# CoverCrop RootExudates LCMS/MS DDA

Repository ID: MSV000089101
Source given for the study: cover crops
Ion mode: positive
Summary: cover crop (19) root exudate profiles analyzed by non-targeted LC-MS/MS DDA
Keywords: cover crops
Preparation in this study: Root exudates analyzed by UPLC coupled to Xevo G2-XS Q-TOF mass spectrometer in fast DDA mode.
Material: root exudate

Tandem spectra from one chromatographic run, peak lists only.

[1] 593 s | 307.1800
vs (50-100%)	257.2285 / 206.1884 / 150.1386 / 149.0296 / 121.0350 / 107.0887 / 93.0706
s (15-50%)	291.2006 / 278.0800 / 275.0663 / 267.2035 / 255.1984 / 252.1314 / 250.0738 / 249.0771 / 206.0792 / 189.1207 / 187.1474 / 184.8848 / 179.1033 / 178.0617 / 169.0925 / 166.9990 / 163.1462 / 163.0530 / 160.0158 / 156.8880 / 155.0818 / 151.0395 / 147.1130 / 140.8931 / 134.0343 / 124.0419 / 97.1033 / 95.0870 / 81.0698

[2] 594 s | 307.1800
vs (50-100%)	280.1470 / 147.0950 / 91.0573
s (15-50%)	305.0952 / 292.0629 / 289.0959 / 277.1670 / 266.1993 / 262.1785 / 258.0027 / 251.1681 / 251.1521 / 247.2099 / 231.1176 / 210.0123 / 200.0588 / 185.0582 / 184.8850 / 181.0867 / 175.1470 / 174.0910 / 167.0323 / 165.1612 / 161.1388 / 161.0147 / 149.1337 / 137.1013 / 135.1201 / 131.0835 / 111.0800 / 97.1002 / 95.0923 / 95.0843 / 95.0434 / 94.0827 / 81.0676

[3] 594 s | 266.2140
vs (50-100%)	98.9869
s (15-50%)	237.1541
m (4-15%)	251.1643 / 248.2441 / 237.1239 / 236.1413 / 226.1593 / 224.1519 / 224.0966 / 223.1328 / 223.1083 / 222.1347 / 212.0596 / 205.0706 / 195.1094 / 191.0709 / 190.1478 / 184.1708 / 180.1783 / 177.1283 / 171.0773 / 164.1527 / 155.0784 / 152.0608 / 151.1524 / 139.1001 / 139.0273 / 138.0426 / 133.0636 / 126.0905 / 109.1047 / 99.0552 / 97.0664 / 84.0455 / 83.0851

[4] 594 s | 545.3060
vs (50-100%)	527.6265 / 504.3049 / 499.3063 / 487.3257 / 468.3086 / 461.2157 / 459.2050 / 440.2216 / 377.2326 / 375.8002 / 319.1553 / 293.1169 / 273.1536 / 155.0530
s (15-50%)	528.2975 / 527.2772 / 520.5858 / 506.3172 / 506.1337 / 505.1743 / 504.2134 / 499.1176 / 497.2747 / 468.8899 / 446.1774 / 391.2052 / 351.2723 / 341.1913 / 331.7600 / 291.1208 / 279.0830 / 236.2001 / 181.9844 / 171.1025 / 121.1069 / 113.0973

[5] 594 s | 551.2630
vs (50-100%)	551.2675
s (15-50%)	439.2330 / 431.2889 / 253.1184
m (4-15%)	493.2593 / 483.3008 / 475.1732 / 465.3262 / 461.5655 / 440.1083 / 437.7756 / 437.2624 / 428.7912 / 419.7500 / 397.2047 / 395.1678 / 393.1894 / 378.1768 / 377.2130 / 319.1040 / 295.1627 / 270.1412 / 263.1979 / 252.1466 / 247.1326 / 205.1189 / 191.1437 / 183.0339 / 181.0779 / 138.0603 / 137.1416 / 124.9353 / 123.0803 / 123.0487 / 119.0870 / 118.0982

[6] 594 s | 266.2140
vs (50-100%)	98.9852
s (15-50%)	237.1713 / 224.1490 / 210.1044 / 201.1691 / 201.0463 / 191.9699 / 182.1010 / 181.0925 / 167.0186 / 160.0826 / 122.0751 / 101.9494 / 98.9920 / 81.0723
m (4-15%)	251.1707 / 251.1414 / 236.1422 / 225.1652 / 225.1012 / 225.0652 / 224.1387 / 223.1847 / 223.1062 / 210.1805 / 210.1271 / 208.2038 / 184.1596 / 179.0961 / 168.1458 / 149.1380 / 116.9594 / 115.1107 / 108.0870 / 95.0856 / 93.0708

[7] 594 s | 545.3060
vs (50-100%)	527.4518 / 466.6519 / 445.2966 / 427.3427 / 405.2296 / 393.2623 / 375.2961 / 348.2567 / 300.1920 / 207.0805
s (15-50%)	524.8448 / 517.3071 / 516.3088 / 514.1489 / 484.7555 / 471.2456 / 464.2134 / 463.1489 / 453.2475 / 448.3235 / 438.2682 / 385.2697 / 377.2281 / 357.1425 / 351.2287 / 338.1579 / 331.1401 / 319.1432 / 315.0628 / 291.2448 / 273.1647 / 265.1540 / 260.0074 / 235.1296 / 149.1391 / 129.0414

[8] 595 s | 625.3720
vs (50-100%)	623.1284 / 581.2975 / 487.2559 / 484.3742 / 483.2711 / 417.1632 / 411.1859 / 365.0848 / 347.2650 / 340.7615 / 337.1589 / 267.1182 / 219.1257 / 210.0864 / 151.0674 / 139.1092 / 123.0451 / 107.0842
s (15-50%)	608.3167 / 582.2203 / 580.3198 / 580.2452 / 485.1768 / 472.9049 / 454.2479 / 423.2043 / 411.3075 / 367.1715 / 346.2041 / 327.2388 / 271.1363 / 222.1182 / 217.1088 / 210.0738 / 204.0591 / 193.0784

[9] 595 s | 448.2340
vs (50-100%)	367.1916 / 364.2485 / 346.1953 / 294.1261 / 139.0810
s (15-50%)	405.2910 / 402.3486 / 392.6971 / 391.2535 / 389.2632 / 375.1857 / 368.3041 / 368.1888 / 367.2258 / 367.2070 / 365.2549 / 349.2609 / 349.1657 / 346.3055 / 346.0813 / 345.2693 / 336.1218 / 335.8270 / 331.2569 / 306.1162 / 303.2315 / 303.1361 / 295.1462 / 291.0286 / 287.1188 / 285.2289 / 255.0855 / 251.1646 / 228.1056 / 199.1092 / 158.9646

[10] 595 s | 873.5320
vs (50-100%)	873.5333
m (4-15%)	825.9155 / 769.8862 / 622.3037 / 568.3104 / 567.3281 / 567.3006
w (0-4%)	857.8924 / 857.6229 / 843.9746 / 838.1771 / 819.3289 / 813.4508 / 804.4133 / 787.8892 / 777.3939 / 770.3657 / 751.7999 / 737.2953 / 703.8604 / 691.8939 / 648.2689 / 648.0097 / 645.2801 / 643.3193 / 552.9478 / 523.2349 / 464.2223 / 450.1045 / 343.2070 / 327.2411 / 290.0374 / 268.8639 / 242.0733 / 207.1077 / 133.0849

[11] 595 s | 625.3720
vs (50-100%)	592.4009 / 359.0555 / 210.0882 / 138.0679 / 88.0454
s (15-50%)	585.2332 / 553.3873 / 551.4343 / 550.9042 / 539.8991 / 525.2861 / 494.3451 / 484.3531 / 431.0324 / 416.2588 / 398.7622 / 395.2262 / 388.8294 / 377.6617 / 369.1685 / 365.2258 / 312.2817 / 311.1484 / 310.1388 / 302.1174 / 288.9930 / 270.1653 / 267.3335 / 240.1512 / 210.0788 / 152.1042 / 139.0707 / 133.0838 / 123.0467 / 103.0826 / 89.0663

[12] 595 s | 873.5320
vs (50-100%)	873.5289
m (4-15%)	868.7252 / 844.9946 / 844.4666 / 827.0334 / 820.9109 / 803.5399 / 803.0369 / 796.0663 / 792.9678 / 786.4103 / 782.1710 / 765.6433 / 759.4930 / 743.9728 / 671.0754 / 645.4076 / 639.7164 / 630.2773 / 623.1907 / 608.2878 / 607.3546 / 573.2867 / 569.0948 / 568.4587 / 372.1739 / 323.2850 / 280.1439
w (0-4%)	765.1867 / 703.3497 / 611.7646 / 567.3081 / 279.1579 / 229.2117 / 217.1084 / 89.0530

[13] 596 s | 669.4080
vs (50-100%)	669.4178
m (4-15%)	667.4715 / 629.4075 / 385.2520
w (0-4%)	655.2944 / 629.3544 / 629.2951 / 629.1492 / 588.2422 / 587.2887 / 586.2847 / 526.1509 / 502.2372 / 489.0497 / 470.1556 / 450.2427 / 441.1276 / 419.2223 / 393.2400 / 387.1351 / 383.2104 / 380.1761 / 373.2174 / 372.2220 / 365.8813 / 352.3027 / 321.1069 / 313.1005 / 312.1859 / 291.7568 / 254.1446 / 207.1406 / 181.0797 / 173.1337 / 168.1537

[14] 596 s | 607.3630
vs (50-100%)	589.2793 / 540.2349 / 534.2778 / 509.2596 / 393.2908 / 299.1122 / 281.1956 / 123.0406 / 109.0955
s (15-50%)	581.8745 / 573.7020 / 573.2753 / 572.4248 / 571.2935 / 569.8300 / 567.4427 / 567.2961 / 551.2153 / 522.2194 / 521.5709 / 507.2683 / 504.9810 / 489.5275 / 478.0966 / 421.1584 / 409.2724 / 390.1073 / 378.1947 / 363.2308 / 341.1510 / 337.7035 / 323.1292 / 280.1266 / 213.0079 / 195.0639 / 117.0952

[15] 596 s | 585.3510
vs (50-100%)	546.2906
s (15-50%)	563.2819 / 561.9648 / 554.2731 / 550.5354 / 544.3305 / 536.2892 / 527.4515 / 525.2329 / 514.5361 / 497.4045 / 477.2180 / 474.2933 / 448.8654 / 443.2622 / 440.1234 / 437.5354 / 426.7106 / 418.1100 / 417.2264 / 383.1707 / 365.2003 / 358.2581 / 335.2289 / 325.1657 / 324.0495 / 320.2262 / 277.2185 / 269.0787 / 265.1805 / 223.1673 / 189.0632 / 155.1065 / 140.0710 / 108.0795

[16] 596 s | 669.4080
vs (50-100%)	669.4117
m (4-15%)	641.2725
w (0-4%)	638.7028 / 615.2707 / 610.1587 / 606.3521 / 589.2238 / 589.2073 / 549.0316 / 514.2841 / 479.7867 / 464.9998 / 441.7415 / 430.1850 / 419.7245 / 415.0323 / 405.9557 / 390.7925 / 389.2710 / 365.3364 / 355.1375 / 353.2386 / 349.0775 / 335.3898 / 323.2464 / 319.2224 / 304.1524 / 272.0724 / 263.0864 / 256.2027 / 203.0919 / 156.1826 / 152.0433 / 117.0883 / 109.0229 / 103.0427

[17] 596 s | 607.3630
vs (50-100%)	589.3539 / 383.2842 / 277.1885 / 267.1161 / 227.1315
s (15-50%)	580.8517 / 568.2782 / 558.5671 / 552.3063 / 549.2656 / 548.3367 / 545.7415 / 533.3823 / 518.3842 / 483.6888 / 479.1267 / 478.2891 / 475.1702 / 460.0553 / 437.2941 / 435.2227 / 425.1005 / 421.2678 / 401.0883 / 361.2412 / 345.2591 / 344.2064 / 279.1197 / 275.1628 / 267.9360 / 263.2311 / 256.1841 / 248.1927 / 223.1729 / 186.0969 / 177.1161

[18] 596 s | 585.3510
vs (50-100%)	527.3428 / 513.2478 / 454.2861 / 451.2412 / 426.2345 / 319.2224 / 295.2134 / 291.1712 / 288.2316
s (15-50%)	567.2983 / 545.5636 / 538.7116 / 531.1927 / 527.1854 / 523.2524 / 510.4203 / 504.3393 / 503.1026 / 469.6968 / 467.1093 / 464.2865 / 407.7028 / 392.2811 / 360.1084 / 339.1966 / 339.1800 / 327.2253 / 319.2658 / 300.1310 / 268.1937 / 265.1166 / 177.1360 / 162.9987 / 117.0958

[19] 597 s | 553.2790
vs (50-100%)	238.1153 / 138.0666
s (15-50%)	339.1721 / 238.1329
m (4-15%)	537.3255 / 535.3555 / 519.8539 / 513.3122 / 511.7953 / 500.2592 / 497.7429 / 467.0651 / 453.2466 / 450.2470 / 450.0435 / 448.2314 / 436.0299 / 420.1857 / 415.2843 / 340.1838 / 338.1661 / 337.1696 / 337.1548 / 316.3122 / 306.1790 / 268.7165 / 257.0134 / 240.1159 / 239.1235 / 237.1133 / 237.1048 / 222.9816 / 220.1373 / 213.1159 / 121.0734 / 105.0701

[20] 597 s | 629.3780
vs (50-100%)	579.3975 / 516.2408 / 472.3575 / 434.6981 / 294.2091 / 159.1475
s (15-50%)	615.1274 / 599.2384 / 589.0172 / 581.2431 / 572.3192 / 572.2527 / 551.3532 / 543.4136 / 531.2481 / 525.6339 / 525.0760 / 508.2908 / 482.1941 / 478.7886 / 473.2248 / 428.2118 / 426.2108 / 424.2501 / 422.2399 / 415.2426 / 371.1602 / 363.1324 / 355.2118 / 351.1596 / 343.0728 / 231.1833 / 231.0874 / 225.1151 / 181.1676 / 89.0591

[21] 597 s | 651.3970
vs (50-100%)	649.1968 / 636.8326 / 600.8023 / 544.2226 / 445.2973 / 412.3284 / 371.1658 / 289.2192 / 227.9867
s (15-50%)	624.3711 / 619.4181 / 607.1871 / 579.2658 / 570.0339 / 567.9184 / 550.2185 / 527.9568 / 508.3592 / 505.2914 / 363.9670 / 351.1093 / 349.2443 / 339.1529 / 337.1919 / 336.2082 / 332.1569 / 331.1648 / 327.0722 / 320.2334 / 290.1949 / 242.8347 / 235.1305 / 206.1233 / 203.0258 / 181.0904 / 175.1362

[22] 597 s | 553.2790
vs (50-100%)	238.1151
s (15-50%)	553.2777 / 353.1904 / 339.1716 / 305.1112 / 297.1658 / 239.1247 / 238.1254 / 224.2153 / 139.0706 / 138.0710 / 138.0623 / 105.0688
m (4-15%)	513.1793 / 512.3535 / 499.3381 / 471.1356 / 467.1097 / 465.3234 / 454.2191 / 411.2323 / 404.7156 / 368.1216 / 359.1443 / 354.1350 / 340.1838 / 337.1793 / 337.1597 / 331.2699 / 308.2112 / 295.1575 / 267.1587 / 250.1251 / 248.1753 / 240.1317 / 138.0380

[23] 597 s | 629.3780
vs (50-100%)	594.3618 / 561.9943 / 511.2750 / 479.2234 / 456.7525 / 433.7645 / 391.6730 / 339.1689 / 211.1371 / 203.1673
s (15-50%)	617.4197 / 589.3577 / 588.3687 / 570.3684 / 560.3396 / 527.3401 / 494.4808 / 492.2808 / 485.0416 / 473.2921 / 473.2232 / 469.2216 / 459.2721 / 440.1600 / 424.2481 / 386.1725 / 363.1464 / 326.1948 / 316.6736 / 292.1392 / 177.1129 / 109.0663 / 102.0660 / 100.1138 / 89.0617

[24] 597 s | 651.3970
vs (50-100%)	651.3957
m (4-15%)	628.9968 / 481.2709 / 319.1081 / 297.0758 / 253.1428
w (0-4%)	636.8731 / 633.2858 / 610.1849 / 601.2766 / 597.5197 / 592.3588 / 587.3542 / 554.3019 / 552.4393 / 536.2461 / 515.1558 / 511.4083 / 499.7799 / 488.4177 / 484.3486 / 463.2076 / 463.1461 / 445.3188 / 430.1267 / 402.1266 / 394.2038 / 393.1823 / 380.1648 / 369.1941 / 323.2235 / 271.1952 / 261.0890 / 238.1109 / 153.0899 / 149.1194

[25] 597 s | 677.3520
vs (50-100%)	463.3120
s (15-50%)	661.3571 / 649.8180 / 637.0836 / 634.6260 / 573.4087 / 559.0969 / 547.2590 / 531.2693 / 504.2764 / 504.2505 / 500.1156 / 496.3061 / 493.2940 / 469.1463 / 460.7505 / 456.2568 / 449.2644 / 433.2201 / 406.3002 / 401.3050 / 393.2055 / 385.3040 / 373.1969 / 355.2585 / 351.0582 / 330.1325 / 308.6687 / 308.1697 / 253.2653 / 233.1555 / 229.0485 / 186.1304 / 146.0894 / 133.0927 / 105.0667

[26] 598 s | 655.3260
vs (50-100%)	339.1606
s (15-50%)	655.3326
m (4-15%)	632.3167 / 615.4103 / 482.2539 / 423.2695 / 373.2339 / 340.1814 / 340.1653 / 311.1605 / 180.0159 / 166.0884 / 149.1022 / 144.0814 / 142.9366 / 133.0808 / 105.0713
w (0-4%)	614.3879 / 591.2721 / 581.3094 / 497.3079 / 454.1940 / 429.1896 / 422.2564 / 418.1205 / 339.1195 / 335.2204 / 330.0897 / 289.1196 / 283.1896 / 257.1659 / 247.1259 / 226.1076 / 147.0808 / 133.0883 / 89.0643

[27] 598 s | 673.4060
vs (50-100%)	673.4111
m (4-15%)	660.5873 / 656.5018 / 646.3692 / 633.3149 / 629.1458 / 599.3445 / 569.3500 / 502.2276 / 501.3537 / 459.2291 / 459.1842 / 401.2265 / 361.2413 / 358.1456 / 356.3285 / 339.1557 / 216.9898 / 177.1151 / 147.0520 / 146.0907 / 105.0684
w (0-4%)	655.3104 / 646.2875 / 517.2513 / 443.3319 / 387.1487 / 373.2107 / 357.1649 / 301.1652 / 280.1594 / 137.0537 / 133.0872 / 119.0930

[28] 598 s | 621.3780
vs (50-100%)	265.1328
s (15-50%)	592.3124 / 565.2158 / 545.3253 / 534.8157 / 522.0544 / 515.3617 / 471.2068 / 457.1095 / 449.1927 / 431.2838 / 423.2367 / 403.2779 / 393.2418 / 386.2672 / 357.1657 / 339.1677 / 303.1032 / 296.7054 / 278.2279 / 265.1827 / 251.9966 / 241.1231 / 213.0556 / 206.0704 / 201.1661 / 186.1357 / 178.1064 / 105.0741
m (4-15%)	380.1011

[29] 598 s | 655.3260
vs (50-100%)	339.1584
s (15-50%)	655.3212
m (4-15%)	645.3223 / 584.2015 / 340.1700 / 328.8381 / 282.9742 / 280.1952 / 225.2271 / 177.1131 / 166.0909 / 164.0849 / 144.0788 / 133.0869 / 121.0674 / 105.0716 / 105.0661
w (0-4%)	494.7699 / 488.6710 / 482.7589 / 472.2149 / 410.1056 / 407.1670 / 383.9298 / 286.1576 / 278.1535 / 265.1715 / 254.1423 / 235.1853 / 202.1201 / 199.1125 / 198.0911 / 192.1684 / 188.1020 / 149.0902 / 106.0798

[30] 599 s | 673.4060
vs (50-100%)	673.4153
m (4-15%)	632.4269 / 612.2719 / 574.2385 / 526.7778 / 470.2148 / 420.2694 / 413.1292 / 390.1213 / 330.1357 / 259.1177 / 256.2503 / 238.1736 / 184.0885
w (0-4%)	644.6462 / 636.3840 / 632.3798 / 621.8564 / 606.1569 / 592.2599 / 583.3654 / 573.2231 / 569.0108 / 517.1895 / 413.0986 / 387.1386 / 371.4166 / 371.1597 / 357.1155 / 322.0134 / 321.2146 / 305.2598 / 289.1049 / 193.1262 / 149.0213 / 99.0807

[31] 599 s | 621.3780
vs (50-100%)	621.3766
s (15-50%)	604.3992 / 545.3345 / 99.0499
m (4-15%)	582.3591 / 580.2495 / 541.0225 / 510.1995 / 507.5758 / 480.3409 / 475.8057 / 449.2576 / 446.7915 / 426.2128 / 425.3304 / 411.1812 / 350.1668 / 345.2186 / 341.1456 / 339.1631 / 327.1536 / 321.2389 / 306.1851 / 305.0995 / 275.0596 / 262.0411 / 257.1407 / 209.0770 / 195.1544 / 195.0372 / 192.1598 / 177.1149 / 157.0973 / 155.1005 / 100.1128

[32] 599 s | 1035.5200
vs (50-100%)	1035.5122
m (4-15%)	720.3373 / 719.3632 / 719.3356 / 529.3623
w (0-4%)	1026.9652 / 1025.5038 / 1022.5308 / 995.4963 / 990.3116 / 971.3993 / 954.9796 / 931.8019 / 894.3083 / 889.3784 / 887.7962 / 877.5612 / 742.6290 / 742.2861 / 724.9034 / 721.3391 / 711.3900 / 710.0302 / 709.4038 / 689.3735 / 688.3195 / 687.3534 / 687.3302 / 686.8950 / 671.3661 / 606.2747 / 576.3797 / 531.3661 / 487.1896 / 371.1564 / 227.1286

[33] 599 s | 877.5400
vs (50-100%)	877.5344 / 529.3697
m (4-15%)	811.3577 / 796.3209 / 762.7395 / 726.3388 / 644.3168 / 596.3058 / 531.4066 / 530.3720 / 529.2916 / 339.1607 / 324.3244 / 206.0605 / 206.0473 / 206.0392 / 194.0919
w (0-4%)	871.1107 / 861.5303 / 785.4008 / 774.0480 / 758.9805 / 691.1026 / 678.9888 / 643.8087 / 568.6560 / 564.6985 / 554.2191 / 548.7917 / 528.2626 / 398.2516 / 347.2701 / 325.1318 / 303.2227 / 236.1296 / 136.9844

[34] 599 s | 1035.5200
vs (50-100%)	1035.5101
m (4-15%)	990.4933 / 979.4173 / 723.2997 / 719.3536 / 668.4074
w (0-4%)	1030.1655 / 1018.5930 / 1018.0347 / 1014.4992 / 959.1370 / 956.4831 / 919.7768 / 890.7752 / 869.3225 / 847.7343 / 847.4092 / 834.1835 / 809.2192 / 799.8394 / 785.8916 / 727.7421 / 726.6660 / 720.3377 / 689.3517 / 687.3947 / 687.3464 / 687.3230 / 680.1675 / 610.7781 / 530.3391 / 493.2878 / 465.3605 / 431.2059 / 391.8475 / 87.0436

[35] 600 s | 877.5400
vs (50-100%)	877.5357
m (4-15%)	872.8699 / 834.4265 / 695.6575 / 575.3650 / 530.3787 / 529.3702 / 529.3514 / 324.3271
w (0-4%)	862.3381 / 847.4538 / 831.3585 / 798.3138 / 794.3214 / 793.2885 / 783.5283 / 776.4760 / 729.6707 / 719.3514 / 716.3362 / 702.9407 / 702.8761 / 643.6892 / 632.7685 / 573.3502 / 534.2711 / 530.3608 / 529.2668 / 502.9370 / 465.1837 / 409.1792 / 404.2517 / 296.1825 / 264.1572 / 240.1566 / 228.0376

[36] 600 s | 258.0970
vs (50-100%)	243.1048
s (15-50%)	216.0870 / 215.0957 / 202.0743
m (4-15%)	256.1186 / 253.0392 / 245.1190 / 244.0973 / 244.0888 / 243.0701 / 243.0282 / 242.1526 / 242.1184 / 242.1013 / 229.0981 / 226.1323 / 215.0833 / 212.1060 / 203.0817 / 202.8465 / 201.0685 / 197.0906 / 187.1219 / 176.0844 / 175.8739 / 136.0739

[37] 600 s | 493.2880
vs (50-100%)	365.1572
s (15-50%)	405.3349 / 365.1382 / 293.1714 / 105.0699
m (4-15%)	476.3504 / 472.2296 / 453.3187 / 453.1714 / 433.3313 / 431.3677 / 421.2710 / 418.3045 / 417.2861 / 371.1660 / 369.3511 / 369.1249 / 366.1564 / 348.1625 / 291.2361 / 283.2146 / 271.2468 / 267.1209 / 266.2159 / 263.0807 / 239.0507 / 232.1684 / 224.9468 / 189.0595 / 167.1457 / 164.1379 / 135.1184 / 135.0892 / 123.1258 / 121.1029 / 105.0804

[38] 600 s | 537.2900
vs (50-100%)	537.2941 / 105.0718
s (15-50%)	523.2783 / 519.2637 / 517.2221 / 502.2765 / 496.3058 / 479.2901 / 478.2432 / 439.2475 / 414.8266 / 413.8088 / 371.1515 / 352.1919 / 351.1609 / 329.1714 / 269.1392 / 235.1323 / 228.1632 / 185.0829 / 145.0987 / 133.1052 / 131.0809 / 125.0981 / 122.0910 / 109.1068 / 98.0990

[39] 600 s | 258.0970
vs (50-100%)	244.0945 / 243.1043
s (15-50%)	243.1186 / 242.1100 / 230.1059 / 215.0877
m (4-15%)	258.0999 / 256.1149 / 244.1161 / 229.1409 / 229.1167 / 229.1037 / 229.0550 / 216.1015 / 215.0983 / 202.0827 / 202.0750 / 200.1528 / 183.1206 / 177.1228 / 176.0679 / 174.0960 / 173.1237 / 167.0894 / 163.1515 / 161.0985 / 150.1218 / 149.0987 / 149.0754 / 132.0554 / 130.0715 / 124.1206 / 110.1117 / 105.0667 / 68.0476

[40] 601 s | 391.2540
vs (50-100%)	373.2545 / 333.2420 / 331.1508 / 310.3168 / 278.1238 / 221.1474 / 142.1274 / 133.1019
s (15-50%)	382.7493 / 375.2589 / 367.3459 / 365.1539 / 317.1714 / 305.1364 / 303.2136 / 292.1592 / 287.2750 / 267.1134 / 261.1497 / 245.1309 / 234.1884 / 233.1614 / 225.1687 / 175.1463 / 167.0280 / 165.1339 / 163.1088 / 159.0755 / 153.0569 / 111.1102 / 110.1078 / 109.0966 / 105.0327 / 97.1013 / 81.0707
